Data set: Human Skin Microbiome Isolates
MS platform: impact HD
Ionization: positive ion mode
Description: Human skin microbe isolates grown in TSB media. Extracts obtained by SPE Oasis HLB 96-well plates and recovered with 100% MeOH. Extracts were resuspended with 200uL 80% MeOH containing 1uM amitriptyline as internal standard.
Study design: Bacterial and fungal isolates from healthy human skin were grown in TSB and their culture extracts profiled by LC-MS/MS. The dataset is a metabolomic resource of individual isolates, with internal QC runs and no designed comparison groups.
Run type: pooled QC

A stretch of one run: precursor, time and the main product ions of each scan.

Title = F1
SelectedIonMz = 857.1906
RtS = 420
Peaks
[857.190, 100]
[855.213, 2]
[431.084, 1]
[430.081, 2]
[357.058, 4]
[356.064, 4]
[355.061, 7]
[301.049, 2]
[300.051, 2]
[299.049, 2]
[283.007, 6]
[225.042, 2]
[224.045, 2]
[223.047, 3]

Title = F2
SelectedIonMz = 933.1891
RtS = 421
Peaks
[933.192, 100]
[931.212, 8]
[930.239, 2]
[707.172, 2]
[417.031, 2]
[416.030, 2]
[415.029, 3]
[359.016, 3]
[358.036, 2]
[357.046, 2]
[356.065, 3]
[355.058, 4]
[300.051, 2]
[286.004, 2]

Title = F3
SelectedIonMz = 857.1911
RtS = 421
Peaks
[857.191, 100]
[855.213, 2]
[577.519, 1]
[430.084, 2]
[361.021, 1]
[358.054, 1]
[357.058, 3]
[356.062, 4]
[355.063, 7]
[300.048, 1]
[299.048, 2]
[285.000, 1]
[283.005, 4]
[223.047, 4]

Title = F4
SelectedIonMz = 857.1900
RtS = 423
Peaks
[857.190, 100]
[855.222, 5]
[577.528, 2]
[431.077, 1]
[430.083, 2]
[429.082, 2]
[371.093, 2]
[359.012, 2]
[357.056, 6]
[356.061, 4]
[355.061, 5]
[299.049, 2]
[283.006, 7]
[224.048, 2]

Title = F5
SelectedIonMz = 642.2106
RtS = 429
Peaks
[359.017, 22]
[357.058, 22]
[356.062, 37]
[355.062, 100]
[311.285, 22]
[300.052, 16]
[299.050, 38]
[284.998, 41]
[283.251, 58]
[238.063, 22]
[237.062, 58]
[225.024, 15]
[223.047, 32]
[167.031, 19]

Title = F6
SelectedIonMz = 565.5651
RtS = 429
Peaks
[565.562, 4]
[328.327, 5]
[327.328, 21]
[312.310, 5]
[311.301, 22]
[310.299, 100]
[309.313, 10]
[300.296, 6]
[299.294, 15]
[284.281, 7]
[283.268, 18]
[282.266, 94]
[281.283, 16]

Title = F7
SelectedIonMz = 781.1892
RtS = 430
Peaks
[781.190, 100]
[430.082, 4]
[373.089, 5]
[361.017, 5]
[360.020, 6]
[359.018, 4]
[357.059, 13]
[356.062, 11]
[355.060, 16]
[301.048, 6]
[300.051, 5]
[299.050, 9]
[284.996, 5]
[223.047, 7]

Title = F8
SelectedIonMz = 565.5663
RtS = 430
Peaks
[565.563, 6]
[327.324, 13]
[312.310, 6]
[311.302, 20]
[310.299, 100]
[309.316, 21]
[300.295, 5]
[299.293, 19]
[284.282, 9]
[283.268, 28]
[282.267, 98]
[281.282, 16]

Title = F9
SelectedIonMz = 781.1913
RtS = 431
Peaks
[781.191, 100]
[373.089, 5]
[371.093, 4]
[361.017, 7]
[360.020, 5]
[359.019, 7]
[357.057, 15]
[356.061, 13]
[355.061, 16]
[301.048, 5]
[300.050, 5]
[299.050, 9]
[284.997, 6]
[223.047, 7]

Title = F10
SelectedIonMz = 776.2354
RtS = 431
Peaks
[429.082, 22]
[371.092, 28]
[360.019, 12]
[359.019, 40]
[357.058, 21]
[356.061, 34]
[355.061, 100]
[341.009, 13]
[300.049, 13]
[299.050, 47]
[284.996, 24]
[281.037, 15]
[225.027, 12]
[223.046, 31]

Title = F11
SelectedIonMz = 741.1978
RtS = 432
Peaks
[415.029, 28]
[360.019, 21]
[359.019, 49]
[355.060, 22]
[341.008, 16]
[301.048, 17]
[300.050, 35]
[299.049, 100]
[281.037, 28]
[239.079, 34]
[225.026, 21]
[167.033, 32]
[149.020, 31]
[147.041, 17]

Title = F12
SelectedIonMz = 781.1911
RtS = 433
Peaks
[781.191, 100]
[373.090, 5]
[361.017, 7]
[360.020, 6]
[359.020, 10]
[358.058, 5]
[357.059, 19]
[356.062, 16]
[355.060, 20]
[301.047, 7]
[300.050, 8]
[299.049, 12]
[284.997, 7]
[223.046, 9]

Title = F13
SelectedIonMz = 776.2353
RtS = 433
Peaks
[429.082, 22]
[371.092, 28]
[360.019, 13]
[359.020, 40]
[357.059, 23]
[356.061, 37]
[355.061, 100]
[341.008, 12]
[300.050, 13]
[299.049, 46]
[284.996, 24]
[281.038, 16]
[225.026, 13]
[223.046, 32]

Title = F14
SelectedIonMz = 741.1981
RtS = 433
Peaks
[415.030, 28]
[360.019, 16]
[359.018, 51]
[355.061, 19]
[344.967, 18]
[341.008, 17]
[300.049, 27]
[299.049, 100]
[281.037, 33]
[239.078, 25]
[225.025, 23]
[221.066, 15]
[167.032, 29]
[149.020, 34]

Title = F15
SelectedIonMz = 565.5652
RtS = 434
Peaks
[565.567, 4]
[327.328, 16]
[312.308, 5]
[311.302, 22]
[310.298, 88]
[309.314, 14]
[300.296, 5]
[299.293, 24]
[283.268, 21]
[282.266, 100]
[281.281, 19]

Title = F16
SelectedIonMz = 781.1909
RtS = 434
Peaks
[781.190, 100]
[373.090, 5]
[361.017, 7]
[360.020, 6]
[359.019, 8]
[358.059, 5]
[357.059, 18]
[356.061, 15]
[355.061, 19]
[301.048, 7]
[300.051, 7]
[299.050, 12]
[284.997, 7]
[223.046, 9]

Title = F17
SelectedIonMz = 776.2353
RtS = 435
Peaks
[429.082, 22]
[371.092, 28]
[360.020, 12]
[359.019, 38]
[357.059, 21]
[356.061, 36]
[355.060, 100]
[341.008, 14]
[300.050, 12]
[299.049, 45]
[284.996, 24]
[281.038, 18]
[225.026, 12]
[223.046, 30]

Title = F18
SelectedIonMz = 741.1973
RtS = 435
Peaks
[415.030, 25]
[360.020, 18]
[359.019, 53]
[355.061, 20]
[344.967, 18]
[341.008, 16]
[301.048, 15]
[300.050, 30]
[299.049, 100]
[281.037, 35]
[239.078, 26]
[225.025, 21]
[167.033, 28]
[149.020, 30]

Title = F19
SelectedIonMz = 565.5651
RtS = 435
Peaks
[565.564, 8]
[328.332, 6]
[327.325, 20]
[311.301, 25]
[310.300, 90]
[309.313, 15]
[300.296, 5]
[299.295, 19]
[284.279, 4]
[283.269, 19]
[282.266, 100]
[281.285, 15]

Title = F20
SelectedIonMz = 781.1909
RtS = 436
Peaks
[781.190, 100]
[373.090, 5]
[361.018, 8]
[360.020, 6]
[359.019, 9]
[358.059, 5]
[357.059, 20]
[356.061, 15]
[355.061, 21]
[301.047, 7]
[300.050, 7]
[299.050, 13]
[284.997, 8]
[223.046, 9]

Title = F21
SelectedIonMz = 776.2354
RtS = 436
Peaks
[429.083, 20]
[371.093, 26]
[360.021, 13]
[359.020, 40]
[357.059, 23]
[356.061, 37]
[355.061, 100]
[341.008, 14]
[300.050, 13]
[299.049, 47]
[284.996, 27]
[281.038, 15]
[225.026, 14]
[223.046, 31]

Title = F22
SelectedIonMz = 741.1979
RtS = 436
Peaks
[415.029, 24]
[360.019, 17]
[359.019, 50]
[355.060, 19]
[344.967, 14]
[341.007, 17]
[301.048, 15]
[300.051, 29]
[299.049, 100]
[281.038, 33]
[239.079, 28]
[225.025, 22]
[167.032, 28]
[149.020, 30]

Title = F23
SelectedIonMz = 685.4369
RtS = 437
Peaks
[685.438, 100]
[685.352, 1]

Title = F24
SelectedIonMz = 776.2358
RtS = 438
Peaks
[429.083, 19]
[371.092, 26]
[360.020, 13]
[359.020, 41]
[357.059, 22]
[356.061, 36]
[355.061, 100]
[341.008, 16]
[300.051, 13]
[299.050, 49]
[284.996, 29]
[281.038, 17]
[225.026, 15]
[223.046, 33]

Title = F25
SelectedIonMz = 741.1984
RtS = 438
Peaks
[415.030, 24]
[360.019, 19]
[359.020, 52]
[355.060, 19]
[344.968, 16]
[341.008, 17]
[300.050, 29]
[299.050, 100]
[281.038, 33]
[239.079, 28]
[225.026, 23]
[167.033, 30]
[149.020, 29]
[147.040, 15]

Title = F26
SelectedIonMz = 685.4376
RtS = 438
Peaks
[685.437, 100]
[609.394, 1]

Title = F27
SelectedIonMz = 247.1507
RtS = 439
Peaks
[165.090, 12]
[154.049, 7]
[148.062, 22]
[125.061, 6]
[124.059, 100]
[120.052, 12]
[107.030, 10]

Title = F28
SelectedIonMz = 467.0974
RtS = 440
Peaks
[467.098, 100]
[465.228, 4]
[361.015, 3]
[283.249, 4]
[225.027, 4]

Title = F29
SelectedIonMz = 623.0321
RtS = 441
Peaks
[623.031, 83]
[558.015, 30]
[541.008, 8]
[540.004, 100]
[477.985, 39]
[475.988, 24]
[457.979, 6]
[455.982, 20]
[415.966, 13]
[413.971, 13]
[393.964, 20]
[351.951, 10]
[331.944, 14]
[289.930, 7]

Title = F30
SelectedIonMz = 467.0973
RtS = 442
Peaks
[467.096, 100]
[465.224, 4]
[226.031, 3]
[225.027, 3]

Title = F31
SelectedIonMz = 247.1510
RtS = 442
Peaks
[165.089, 12]
[154.048, 5]
[148.062, 26]
[125.062, 8]
[124.059, 100]
[120.051, 11]
[107.031, 8]
[83.028, 4]

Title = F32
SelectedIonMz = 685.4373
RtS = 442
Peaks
[685.437, 100]

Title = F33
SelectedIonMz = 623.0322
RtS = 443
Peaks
[623.032, 86]
[558.014, 33]
[541.007, 8]
[540.003, 100]
[477.985, 38]
[475.989, 23]
[457.979, 8]
[455.982, 16]
[415.965, 12]
[413.969, 11]
[395.958, 6]
[393.963, 22]
[351.951, 8]
[331.944, 10]

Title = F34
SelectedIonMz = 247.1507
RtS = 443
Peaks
[165.093, 9]
[154.048, 6]
[148.062, 32]
[124.059, 100]
[120.052, 7]
[107.030, 12]

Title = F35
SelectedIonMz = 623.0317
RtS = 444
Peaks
[623.031, 90]
[558.016, 30]
[541.004, 10]
[540.005, 100]
[477.985, 41]
[475.989, 22]
[457.979, 6]
[455.983, 19]
[415.967, 14]
[413.972, 14]
[393.964, 23]
[351.951, 10]
[331.944, 12]
[289.930, 9]

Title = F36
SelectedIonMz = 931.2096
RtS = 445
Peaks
[931.210, 100]
[929.243, 6]
[762.513, 3]
[432.083, 3]
[429.085, 4]
[371.091, 3]
[357.060, 6]
[356.061, 14]
[355.061, 10]
[301.045, 3]
[299.048, 5]
[284.992, 4]
[223.050, 4]
[167.036, 3]

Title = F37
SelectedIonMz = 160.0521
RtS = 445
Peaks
[160.051, 40]
[143.048, 38]
[142.040, 6]
[132.055, 29]
[131.042, 11]
[130.037, 100]
[117.030, 26]
[115.024, 16]

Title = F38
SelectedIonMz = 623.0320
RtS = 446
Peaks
[623.031, 81]
[558.015, 34]
[541.007, 10]
[540.004, 100]
[477.985, 36]
[475.990, 23]
[455.983, 23]
[415.966, 14]
[413.971, 14]
[393.963, 24]
[373.957, 7]
[351.951, 10]
[331.944, 12]
[289.930, 7]

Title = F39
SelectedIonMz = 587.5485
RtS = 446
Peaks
[587.548, 100]
[585.485, 4]
[585.458, 4]
[558.019, 3]
[437.182, 2]
[419.187, 2]
[80.913, 2]

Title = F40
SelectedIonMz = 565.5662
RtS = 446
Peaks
[328.329, 4]
[327.326, 17]
[312.314, 6]
[311.300, 26]
[310.299, 94]
[309.315, 10]
[300.295, 5]
[299.293, 19]
[284.280, 5]
[283.270, 25]
[282.266, 100]
[281.282, 11]

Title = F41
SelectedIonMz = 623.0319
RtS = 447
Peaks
[623.032, 76]
[558.015, 31]
[541.008, 10]
[540.004, 100]
[477.984, 40]
[475.990, 20]
[457.978, 7]
[455.983, 19]
[415.965, 14]
[413.971, 14]
[393.964, 24]
[351.951, 8]
[331.943, 12]
[289.931, 6]

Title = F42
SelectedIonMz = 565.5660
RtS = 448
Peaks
[565.562, 5]
[327.324, 16]
[312.314, 4]
[311.302, 19]
[310.300, 74]
[309.316, 16]
[300.301, 4]
[299.293, 18]
[284.281, 6]
[283.269, 18]
[282.266, 100]
[281.281, 17]

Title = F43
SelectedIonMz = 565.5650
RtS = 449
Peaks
[565.565, 6]
[328.331, 8]
[327.325, 27]
[311.303, 32]
[310.300, 97]
[309.315, 19]
[300.300, 5]
[299.293, 21]
[284.281, 6]
[283.270, 28]
[282.266, 100]
[281.283, 16]

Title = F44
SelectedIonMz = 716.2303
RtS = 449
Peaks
[577.517, 44]
[429.082, 32]
[371.091, 20]
[360.020, 22]
[359.019, 65]
[357.059, 18]
[356.061, 38]
[355.060, 100]
[299.048, 34]
[284.997, 35]
[238.063, 19]
[237.063, 87]
[223.046, 21]
[194.983, 23]

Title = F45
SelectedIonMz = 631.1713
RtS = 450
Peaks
[631.171, 100]
[359.023, 9]
[357.059, 21]
[356.063, 19]
[355.061, 23]
[301.050, 12]
[300.048, 11]
[299.049, 16]
[286.993, 14]
[284.997, 20]
[227.030, 7]
[225.028, 11]
[224.049, 13]
[223.045, 18]

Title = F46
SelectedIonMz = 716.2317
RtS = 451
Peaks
[577.519, 25]
[429.084, 31]
[371.094, 22]
[360.018, 23]
[359.019, 65]
[357.060, 30]
[356.061, 38]
[355.061, 100]
[299.050, 54]
[284.997, 38]
[238.064, 22]
[237.063, 97]
[225.026, 20]
[223.046, 23]

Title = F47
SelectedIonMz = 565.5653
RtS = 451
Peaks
[565.560, 5]
[328.335, 6]
[327.325, 22]
[311.303, 27]
[310.299, 100]
[309.313, 20]
[300.298, 4]
[299.292, 30]
[284.278, 5]
[283.270, 25]
[282.266, 100]
[281.280, 18]

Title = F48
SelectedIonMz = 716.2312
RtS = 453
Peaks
[577.516, 30]
[429.085, 25]
[371.092, 21]
[359.020, 41]
[357.061, 20]
[356.060, 32]
[355.061, 100]
[299.049, 36]
[284.997, 31]
[238.064, 15]
[237.063, 81]
[225.026, 15]
[223.046, 19]
[194.983, 19]

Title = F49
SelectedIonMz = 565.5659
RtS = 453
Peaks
[328.326, 8]
[327.325, 18]
[312.308, 5]
[311.302, 25]
[310.300, 100]
[309.317, 20]
[300.300, 5]
[299.293, 22]
[284.276, 6]
[283.269, 23]
[282.267, 91]
[281.280, 23]

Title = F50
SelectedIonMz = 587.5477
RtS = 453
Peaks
[587.547, 100]
[585.434, 2]
[455.979, 2]
[437.183, 2]

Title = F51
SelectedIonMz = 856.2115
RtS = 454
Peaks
[856.211, 100]
[431.082, 7]
[373.090, 9]
[371.092, 7]
[361.017, 11]
[359.020, 9]
[358.059, 12]
[357.060, 27]
[356.061, 22]
[355.060, 25]
[301.047, 7]
[299.050, 11]
[284.995, 8]
[223.046, 7]

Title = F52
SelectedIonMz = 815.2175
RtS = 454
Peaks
[415.028, 17]
[359.018, 19]
[357.059, 20]
[356.062, 31]
[355.061, 100]
[300.050, 14]
[299.049, 63]
[284.997, 29]
[281.038, 16]
[239.078, 44]
[225.026, 20]
[221.067, 15]
[167.033, 16]
[149.020, 17]

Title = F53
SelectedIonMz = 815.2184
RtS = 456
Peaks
[415.029, 16]
[359.020, 28]
[357.061, 19]
[356.061, 34]
[355.061, 100]
[300.050, 16]
[299.050, 61]
[284.996, 22]
[281.037, 19]
[239.078, 45]
[225.025, 17]
[221.066, 18]
[167.032, 20]
[149.020, 19]

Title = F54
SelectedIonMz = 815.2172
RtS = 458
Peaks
[415.030, 15]
[359.019, 23]
[357.058, 21]
[356.062, 29]
[355.060, 100]
[300.049, 14]
[299.049, 56]
[284.996, 27]
[281.037, 18]
[239.079, 40]
[225.026, 19]
[221.067, 18]
[167.033, 17]
[149.020, 22]

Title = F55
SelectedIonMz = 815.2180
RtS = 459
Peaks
[415.030, 16]
[359.019, 26]
[357.060, 21]
[356.060, 36]
[355.060, 100]
[300.050, 19]
[299.050, 65]
[284.996, 32]
[281.038, 20]
[239.078, 51]
[225.025, 18]
[221.066, 22]
[167.033, 18]
[149.020, 21]

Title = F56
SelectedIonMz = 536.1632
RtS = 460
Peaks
[416.028, 10]
[415.029, 18]
[359.019, 11]
[344.969, 22]
[301.047, 14]
[300.050, 32]
[299.049, 100]
[282.040, 13]
[281.037, 36]
[239.077, 14]
[225.025, 11]
[167.033, 25]
[149.020, 31]
[147.040, 11]

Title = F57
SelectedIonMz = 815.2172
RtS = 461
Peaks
[415.031, 22]
[359.018, 35]
[357.061, 20]
[356.061, 31]
[355.060, 100]
[300.052, 16]
[299.049, 78]
[284.996, 27]
[281.037, 21]
[239.079, 48]
[225.025, 23]
[221.067, 20]
[167.032, 20]
[149.021, 23]

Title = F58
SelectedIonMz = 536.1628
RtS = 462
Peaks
[415.031, 14]
[359.019, 12]
[344.967, 25]
[326.954, 8]
[301.048, 18]
[300.049, 33]
[299.049, 100]
[282.038, 9]
[281.037, 38]
[239.078, 10]
[225.026, 9]
[167.033, 32]
[149.020, 30]
[147.040, 16]

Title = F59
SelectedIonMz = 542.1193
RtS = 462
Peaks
[542.120, 100]
[540.537, 6]
[347.964, 3]
[311.283, 5]
[303.043, 3]
[302.048, 10]
[301.048, 11]
[300.050, 6]
[299.048, 4]
[283.038, 5]
[256.250, 6]
[240.084, 3]
[167.032, 4]
[149.020, 4]

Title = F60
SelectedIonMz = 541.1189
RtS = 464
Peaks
[541.118, 100]
[417.026, 3]
[346.964, 4]
[302.048, 2]
[301.047, 13]
[300.052, 5]
[299.048, 10]
[283.036, 4]
[282.039, 3]
[281.036, 3]
[256.249, 3]
[167.032, 5]
[149.021, 5]
[147.040, 2]

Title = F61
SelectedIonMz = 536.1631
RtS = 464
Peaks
[416.031, 9]
[415.029, 17]
[359.019, 13]
[344.967, 21]
[301.048, 15]
[300.050, 32]
[299.049, 100]
[282.039, 11]
[281.037, 35]
[239.079, 8]
[225.026, 9]
[167.033, 28]
[149.020, 32]
[147.041, 13]

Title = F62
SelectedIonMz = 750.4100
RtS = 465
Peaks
[712.383, 19]
[711.384, 55]
[710.388, 49]
[709.382, 100]

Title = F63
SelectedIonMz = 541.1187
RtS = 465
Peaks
[541.118, 100]
[417.029, 2]
[346.964, 3]
[302.048, 3]
[301.048, 12]
[300.049, 7]
[299.049, 10]
[283.036, 5]
[282.038, 2]
[281.039, 3]
[225.028, 2]
[167.033, 4]
[149.021, 5]
[147.040, 2]

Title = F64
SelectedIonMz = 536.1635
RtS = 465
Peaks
[415.030, 13]
[359.021, 10]
[344.966, 23]
[326.955, 8]
[301.048, 16]
[300.050, 33]
[299.050, 100]
[282.038, 11]
[281.038, 36]
[239.078, 12]
[225.026, 10]
[167.033, 27]
[149.020, 30]
[147.041, 15]

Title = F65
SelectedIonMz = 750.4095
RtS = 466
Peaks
[712.383, 20]
[711.381, 50]
[710.387, 45]
[709.381, 100]

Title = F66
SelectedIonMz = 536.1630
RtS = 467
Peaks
[415.030, 15]
[359.018, 10]
[344.967, 19]
[301.048, 16]
[300.050, 26]
[299.050, 100]
[283.033, 7]
[282.038, 12]
[281.038, 36]
[239.078, 10]
[225.025, 9]
[167.033, 27]
[149.020, 28]
[147.040, 14]

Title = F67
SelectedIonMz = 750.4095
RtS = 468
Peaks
[713.390, 4]
[712.386, 21]
[711.382, 53]
[710.385, 47]
[709.383, 100]

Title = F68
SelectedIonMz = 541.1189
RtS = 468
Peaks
[541.118, 100]
[417.028, 3]
[346.964, 3]
[302.049, 3]
[301.048, 11]
[300.050, 5]
[299.049, 9]
[283.035, 4]
[282.038, 3]
[281.036, 3]
[167.033, 4]
[151.018, 2]
[149.020, 5]
[147.040, 2]

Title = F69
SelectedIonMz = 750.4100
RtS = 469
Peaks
[712.386, 23]
[711.382, 50]
[710.386, 50]
[709.383, 100]

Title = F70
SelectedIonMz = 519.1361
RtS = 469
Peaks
[517.367, 12]
[359.018, 11]
[345.956, 9]
[344.966, 19]
[326.957, 11]
[301.049, 17]
[300.049, 33]
[299.049, 100]
[283.019, 12]
[282.037, 9]
[281.037, 27]
[167.032, 33]
[149.022, 32]
[147.040, 18]

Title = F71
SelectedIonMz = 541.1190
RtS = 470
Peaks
[541.118, 100]
[417.029, 3]
[346.965, 4]
[302.047, 5]
[301.047, 15]
[300.051, 9]
[299.049, 10]
[283.037, 5]
[282.039, 3]
[281.039, 5]
[256.250, 3]
[167.032, 7]
[149.020, 5]
[147.040, 3]

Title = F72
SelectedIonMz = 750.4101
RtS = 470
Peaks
[713.385, 4]
[712.385, 24]
[711.382, 60]
[710.385, 47]
[709.383, 100]

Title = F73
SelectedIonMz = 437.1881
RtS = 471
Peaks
[437.186, 100]
[435.224, 5]
[267.101, 10]

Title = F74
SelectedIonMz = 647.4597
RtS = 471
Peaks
[647.458, 100]
[609.435, 3]
[608.413, 4]
[591.395, 4]
[479.288, 2]
[442.290, 5]
[441.287, 18]
[403.234, 3]
[385.219, 2]
[348.173, 3]
[347.166, 15]
[291.102, 5]
[189.152, 4]
[147.091, 6]

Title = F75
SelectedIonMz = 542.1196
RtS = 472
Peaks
[542.118, 100]
[540.534, 35]
[539.318, 6]
[419.024, 4]
[312.292, 4]
[311.283, 25]
[302.048, 11]
[301.046, 11]
[300.045, 5]
[299.048, 6]
[284.281, 20]
[283.252, 18]
[256.248, 29]
[225.040, 6]

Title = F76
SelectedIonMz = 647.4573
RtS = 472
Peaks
[647.458, 100]
[608.423, 5]
[592.396, 4]
[591.391, 4]
[442.293, 7]
[441.285, 23]
[403.232, 4]
[385.220, 3]
[348.170, 7]
[347.167, 14]
[291.101, 9]
[235.034, 3]
[189.141, 8]
[147.092, 15]

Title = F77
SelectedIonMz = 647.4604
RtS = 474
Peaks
[647.459, 100]
[608.417, 4]
[592.399, 2]
[591.393, 5]
[442.288, 7]
[441.285, 16]
[404.235, 3]
[403.240, 3]
[348.174, 3]
[347.168, 17]
[292.105, 2]
[291.104, 7]
[147.091, 10]
[80.914, 2]

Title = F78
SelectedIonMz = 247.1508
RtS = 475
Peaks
[165.090, 12]
[148.061, 23]
[125.061, 4]
[124.059, 100]
[120.052, 4]
[107.030, 10]

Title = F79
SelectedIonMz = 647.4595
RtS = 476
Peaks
[647.459, 100]
[609.419, 2]
[608.422, 4]
[592.400, 3]
[591.395, 4]
[479.271, 2]
[442.292, 5]
[441.289, 12]
[385.219, 4]
[347.167, 12]
[292.106, 2]
[291.103, 7]
[189.143, 3]
[147.093, 7]

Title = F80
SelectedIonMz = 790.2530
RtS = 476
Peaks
[429.083, 30]
[371.090, 29]
[360.020, 31]
[359.017, 53]
[357.058, 29]
[356.061, 40]
[355.062, 100]
[300.048, 20]
[299.049, 53]
[284.997, 31]
[281.040, 21]
[238.064, 27]
[237.063, 85]
[223.046, 25]

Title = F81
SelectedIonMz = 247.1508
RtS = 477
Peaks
[165.089, 12]
[148.062, 25]
[125.061, 7]
[124.059, 100]
[107.030, 11]

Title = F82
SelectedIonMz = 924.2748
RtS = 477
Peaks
[445.115, 10]
[430.083, 15]
[429.083, 30]
[373.088, 12]
[372.093, 15]
[371.093, 41]
[359.020, 36]
[357.060, 21]
[356.062, 30]
[355.061, 100]
[341.009, 9]
[299.050, 34]
[284.997, 16]
[223.046, 23]

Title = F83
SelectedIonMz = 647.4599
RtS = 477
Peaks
[647.462, 100]
[608.429, 3]
[592.396, 2]
[591.389, 4]
[442.294, 7]
[441.286, 17]
[403.237, 3]
[348.169, 4]
[347.169, 14]
[291.103, 9]
[244.115, 2]
[189.139, 2]
[181.923, 2]
[147.093, 8]

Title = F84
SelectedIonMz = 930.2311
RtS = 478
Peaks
[930.231, 100]
[431.081, 14]
[430.082, 12]
[429.083, 11]
[373.088, 13]
[371.093, 16]
[361.018, 11]
[360.021, 12]
[359.018, 16]
[358.060, 15]
[357.058, 41]
[356.061, 31]
[355.060, 41]
[299.050, 16]

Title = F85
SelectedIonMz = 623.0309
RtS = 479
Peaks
[623.032, 84]
[558.016, 29]
[541.003, 9]
[540.004, 100]
[477.986, 43]
[475.989, 26]
[455.979, 22]
[415.967, 12]
[413.970, 13]
[393.962, 18]
[351.951, 11]
[331.943, 10]
[290.915, 6]
[289.928, 8]

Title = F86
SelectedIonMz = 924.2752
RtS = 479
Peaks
[445.114, 13]
[430.082, 14]
[429.083, 33]
[373.087, 10]
[372.094, 17]
[371.093, 42]
[359.019, 33]
[357.059, 21]
[356.061, 31]
[355.061, 100]
[299.050, 30]
[284.996, 14]
[281.038, 10]
[223.046, 18]

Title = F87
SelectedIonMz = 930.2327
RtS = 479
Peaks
[930.231, 100]
[431.080, 12]
[429.082, 9]
[373.090, 13]
[371.092, 11]
[361.017, 10]
[359.020, 11]
[358.059, 9]
[357.058, 31]
[356.062, 22]
[355.060, 40]
[301.047, 9]
[299.051, 13]
[284.996, 10]

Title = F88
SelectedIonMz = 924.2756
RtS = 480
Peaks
[445.114, 12]
[430.084, 15]
[429.083, 31]
[372.093, 19]
[371.093, 41]
[360.020, 11]
[359.020, 35]
[357.058, 21]
[356.061, 35]
[355.061, 100]
[341.006, 10]
[299.049, 32]
[284.997, 16]
[223.046, 16]

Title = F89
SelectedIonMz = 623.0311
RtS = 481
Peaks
[623.032, 97]
[558.015, 34]
[541.005, 16]
[540.004, 100]
[477.986, 39]
[475.988, 15]
[455.982, 18]
[415.967, 16]
[413.971, 13]
[393.963, 22]
[351.950, 10]
[331.945, 11]
[289.931, 9]
[269.924, 8]

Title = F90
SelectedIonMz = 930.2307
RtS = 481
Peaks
[930.232, 100]
[431.081, 17]
[373.090, 18]
[372.092, 16]
[371.093, 15]
[361.018, 20]
[360.021, 14]
[359.019, 20]
[358.058, 16]
[357.059, 43]
[356.062, 33]
[355.061, 47]
[299.050, 22]
[284.997, 14]

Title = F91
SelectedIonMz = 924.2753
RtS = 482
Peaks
[445.114, 11]
[430.083, 13]
[429.083, 27]
[372.094, 13]
[371.092, 38]
[360.020, 12]
[359.020, 36]
[357.059, 19]
[356.061, 36]
[355.061, 100]
[341.008, 11]
[299.050, 31]
[284.997, 16]
[223.047, 16]
